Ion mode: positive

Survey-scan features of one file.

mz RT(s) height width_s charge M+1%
512.491 960 4.5e1 4 - -
556.534 960 3.3e1 3 - -
146.986 960 2.8e1 5 - -
100.015 960 1.6e1 5 - -
748.699 960 1.6e1 6 - -
623.590 960 3.4e1 9 - -
616.359 960 2.7e1 4 - -
103.962 960 2.2e1 19 - -
182.963 961 3.1e1 13 - -
610.579 962 6.6e1 21 - -
421.233 962 5.9e1 3 - -
294.279 962 5.9e1 6 - -
662.610 962 5.3e1 12 - -
569.530 962 3.9e1 4 - -
186.975 962 2.5e1 10 - -
311.913 962 6.5e1 4 - -
275.260 962 4.7e1 6 - -
641.541 962 3.2e1 5 - -
229.137 962 2.4e1 4 - -
726.617 962 1.7e1 5 - -
591.519 963 4.8e1 15 - -
617.536 963 3.9e1 10 - -
200.162 963 3.4e1 3 - -
583.547 963 3.3e1 13 - -
664.622 963 5.1e1 6 - -
600.509 963 3.4e1 3 - -
256.147 963 2.7e1 3 - -
145.955 963 2.5e1 8 - -
653.611 963 2.5e1 7 - -
576.509 964 7.6e1 34 - -
540.507 964 6.0e1 8 - -
638.609 964 5.9e1 3 - -
184.986 964 5.7e1 10 - -
686.596 964 3.4e1 5 - -
671.565 964 2.8e1 13 - -
726.641 964 2.1e1 7 - -
538.497 964 6.9e1 7 - -
650.606 964 6.1e1 5 - -
660.597 964 5.9e1 19 - -
593.536 964 5.4e1 7 - -
628.536 964 4.3e1 16 - -
663.601 964 2.8e1 4 - -
791.456 964 2.3e1 5 - -
509.452 964 2.2e1 10 - -
170.095 964 1.7e1 6 - -
730.657 964 1.6e1 6 - -
129.991 964 1.6e1 3 - -
568.536 965 6.8e1 6 - -
624.597 965 5.1e1 14 - -
672.597 965 4.6e1 6 - -
704.647 965 3.9e1 4 - -
140.996 965 3.2e1 10 - -
586.497 965 3.1e1 4 - -
273.161 965 2.5e1 5 - -
811.431 965 8.4e1 5 1 59
564.512 965 7.8e1 3 - -
616.532 965 6.4e1 11 - -
652.616 965 4.7e1 9 - -
644.549 965 4.7e1 6 - -
700.622 965 2.8e1 5 - -
103.959 965 1.9e1 3 - -
618.551 966 8.4e1 15 - -
607.547 966 5.5e1 9 - -
674.606 966 5.3e1 6 - -
690.640 966 3.7e1 5 - -
141.983 966 3.7e1 5 - -
666.645 966 3.2e1 4 - -
559.462 966 2.2e1 4 - -
667.626 966 2.2e1 3 - -
598.477 966 1.9e1 5 - -
673.593 966 2.8e1 10 - -
597.555 966 2.6e1 6 - -
547.462 966 2.5e1 4 - -
558.460 966 2.3e1 5 - -
544.426 966 2.0e1 5 - -
513.496 966 1.5e1 4 - -
662.603 967 6.0e1 5 - -
610.568 967 5.3e1 7 - -
522.468 967 4.7e1 9 - -
688.617 967 3.7e1 5 - -
661.594 967 3.2e1 11 - -
639.610 967 3.2e1 9 - -
146.980 967 2.9e1 9 - -
273.157 967 2.4e1 7 - -
746.689 967 1.8e1 3 - -
592.538 967 9.1e1 29 - -
680.643 967 4.8e1 4 - -
577.499 967 4.7e1 5 - -
143.961 967 4.5e1 8 - -
534.467 967 4.3e1 6 - -
625.591 967 4.2e1 9 - -
551.496 967 3.9e1 5 - -
708.660 967 3.1e1 6 - -
520.437 967 2.6e1 5 - -
588.503 968 5.4e1 19 - -
676.614 968 4.7e1 6 - -
617.543 968 3.8e1 4 - -
645.559 968 3.4e1 6 - -
642.548 968 3.3e1 3 - -
494.430 968 3.1e1 8 - -
584.565 968 2.5e1 5 - -
112.522 968 2.0e1 4 - -
533.460 968 1.6e1 6 - -
590.526 968 7.7e1 4 - -
554.526 968 7.1e1 10 - -
536.479 968 5.8e1 12 1 56
609.570 968 4.5e1 13 - -
690.628 968 3.6e1 4 - -
601.490 968 2.6e1 3 - -
659.559 968 2.5e1 5 - -
514.486 968 2.0e1 4 - -
158.965 968 1.8e1 13 - -
596.571 969 6.6e1 8 - -
550.502 969 6.2e1 5 - -
637.597 969 4.1e1 7 - -
631.559 969 3.7e1 4 - -
146.988 969 2.9e1 5 - -
541.502 969 2.8e1 4 - -
615.526 969 2.8e1 4 - -
523.459 969 2.3e1 6 - -
630.546 969 5.9e1 11 - -
548.477 969 5.1e1 7 - -
600.513 969 3.9e1 7 - -
103.963 969 2.2e1 9 - -
136.024 969 1.8e1 5 - -
646.575 970 5.9e1 10 - -
593.542 970 4.8e1 5 - -
560.474 970 4.6e1 21 - -
581.545 970 4.5e1 4 - -
143.964 970 4.0e1 8 - -
639.600 970 3.4e1 4 - -
546.466 970 3.3e1 11 - -
664.610 970 5.0e1 10 - -
644.560 970 4.8e1 7 - -
672.591 970 4.1e1 12 - -
670.580 970 3.3e1 10 - -
141.000 970 2.9e1 4 - -
611.581 970 2.9e1 3 - -
682.584 970 2.4e1 6 - -
599.359 970 2.1e1 4 - -
500.476 970 1.9e1 4 - -
650.602 971 6.1e1 5 - -
602.521 971 5.9e1 11 - -
660.601 971 4.7e1 4 - -
358.290 971 3.6e1 3 - -
496.449 971 3.3e1 9 - -
584.350 971 2.5e1 3 - -
338.323 971 8.1e1 6 1 27
622.582 971 8.1e1 7 - -
579.522 971 4.3e1 4 - -
512.473 971 3.3e1 4 - -
694.636 972 4.4e1 7 - -
635.582 972 3.7e1 17 - -
657.567 972 2.7e1 7 - -
492.430 972 1.8e1 9 - -
112.525 972 1.6e1 3 - -
616.537 972 5.8e1 7 - -
548.484 972 4.9e1 5 - -
579.533 972 4.8e1 7 - -
704.637 972 4.3e1 3 - -
508.457 972 3.6e1 7 - -
783.510 972 2.1e1 5 - -
102.136 972 2.0e1 9 - -
655.573 972 1.6e1 5 - -
552.512 973 8.0e1 19 - -
564.509 973 7.7e1 16 - -
674.599 973 4.4e1 4 - -
146.983 973 3.4e1 4 - -
613.484 973 3.3e1 4 - -
523.475 973 2.4e1 7 - -
471.310 973 1.9e1 5 - -
102.090 973 1.9e1 6 - -
568.390 973 1.8e1 4 - -
568.535 973 6.8e1 5 - -
658.582 973 4.2e1 2 - -
563.496 973 3.9e1 5 - -
534.467 973 3.6e1 7 - -
651.608 973 3.3e1 9 - -
636.588 974 7.7e1 4 - -
662.614 974 6.5e1 11 - -
576.507 974 6.3e1 15 - -
536.474 974 5.9e1 3 - -
512.485 974 3.8e1 5 - -
553.507 974 3.7e1 9 - -
740.643 974 1.7e1 5 - -
556.538 974 3.5e1 3 - -
714.640 974 2.6e1 5 - -
103.959 974 2.2e1 8 - -
545.445 974 2.0e1 5 - -
632.567 975 8.6e1 5 - -
646.578 975 6.3e1 5 - -
542.528 975 3.1e1 7 - -
701.619 975 2.7e1 7 - -
506.434 975 2.1e1 4 - -
504.409 975 2.1e1 11 - -
559.465 975 1.9e1 3 - -
530.423 975 1.8e1 6 - -
606.550 975 9.1e1 21 - -
620.558 975 8.9e1 4 - -
608.568 975 8.3e1 8 - -
